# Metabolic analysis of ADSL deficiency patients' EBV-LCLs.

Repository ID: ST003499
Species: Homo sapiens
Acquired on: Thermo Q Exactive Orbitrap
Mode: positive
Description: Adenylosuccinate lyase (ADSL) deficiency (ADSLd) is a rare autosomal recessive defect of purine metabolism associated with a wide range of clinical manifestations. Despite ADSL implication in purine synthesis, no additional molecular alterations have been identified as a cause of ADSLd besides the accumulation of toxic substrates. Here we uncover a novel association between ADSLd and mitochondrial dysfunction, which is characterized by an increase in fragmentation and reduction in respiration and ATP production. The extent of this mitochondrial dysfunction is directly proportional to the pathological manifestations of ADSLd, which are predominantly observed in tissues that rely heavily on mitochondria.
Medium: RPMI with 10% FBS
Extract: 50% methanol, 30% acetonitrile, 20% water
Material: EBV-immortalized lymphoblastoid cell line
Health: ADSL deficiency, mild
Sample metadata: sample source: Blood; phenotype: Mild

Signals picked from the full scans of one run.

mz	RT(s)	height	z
202.107	635	1.5e5	-
447.160	635	1.4e5	-
234.065	635	1.4e5	-
103.087	635	1.3e5	-
342.202	635	1.3e5	-
228.269	635	1.3e5	-
127.098	635	1.1e5	-
365.105	635	1.1e5	-
190.050	635	1.0e5	-
226.107	635	9.9e4	-
211.108	635	9.2e4	-
88.076	637	8.7e5	-
123.055	637	7.4e5	-
119.090	637	6.8e5	-
308.106	637	3.4e5	-
329.174	637	3.1e5	-
146.165	637	3.1e5	-
313.176	637	2.5e5	-
382.200	637	2.4e5	-
389.178	637	1.8e5	-
242.063	637	1.6e5	-
304.162	637	1.5e5	-
244.118	637	1.3e5	-
369.005	637	1.3e5	-
370.005	637	1.2e5	-
100.022	637	8.7e4	-
541.162	638	7.4e5	-
659.138	638	3.3e5	1
103.955	638	2.3e5	-
681.119	638	1.8e5	-
212.072	638	1.3e5	-
229.118	638	1.3e5	-
206.140	638	1.2e5	-
106.050	639	7.2e5	-
637.158	639	4.7e5	1
615.175	639	4.2e5	-
148.041	639	3.6e5	-
501.169	639	1.8e5	-
352.055	640	8.0e5	-
148.053	640	7.6e5	-
233.059	640	5.0e5	-
194.118	640	4.2e5	-
235.634	640	4.0e5	-
148.109	640	3.2e5	-
245.059	640	2.6e5	-
258.110	640	2.5e5	-
117.066	640	2.3e5	-
358.164	640	2.3e5	-
162.022	640	2.2e5	-
77.022	640	2.0e5	-
142.086	640	1.9e5	-
401.195	640	1.8e5	-
272.150	640	1.7e5	-
291.064	640	1.5e5	-
354.285	640	1.5e5	-
149.058	642	8.9e5	-
213.094	642	6.2e5	-
346.047	642	6.1e5	-
148.071	642	3.3e5	-
190.127	642	3.2e5	-
135.102	642	2.4e5	-
176.092	642	2.4e5	-
143.118	642	2.2e5	-
360.151	642	2.1e5	-
148.076	642	2.1e5	-
131.047	642	1.8e5	-
170.081	642	1.8e5	-
308.150	642	1.8e5	-
236.149	642	1.6e5	-
158.096	642	1.6e5	-
168.069	642	1.4e5	-
152.071	642	1.4e5	-
439.211	642	9.3e4	-
161.092	642	8.8e4	-
423.183	643	4.0e5	-
306.075	643	2.1e5	-
80.049	643	1.6e5	-
226.038	643	8.1e4	-
190.071	644	8.0e5	-
189.087	644	4.3e5	-
252.108	644	3.7e5	-
428.037	644	3.6e5	-
212.077	644	1.8e5	-
350.327	644	1.6e5	-
149.100	644	1.5e5	-
317.096	644	1.5e5	-
214.099	645	7.8e5	1
252.144	645	5.4e5	-
131.034	645	4.4e5	-
329.149	645	4.0e5	-
172.061	645	3.7e5	-
130.055	645	3.1e5	-
339.077	645	2.5e5	-
73.790	645	2.2e5	-
332.006	645	1.7e5	-
73.789	645	1.4e5	-
268.060	645	1.4e5	-
212.116	645	9.5e4	-
84.042	645	7.7e4	-
542.069	647	6.2e5	-
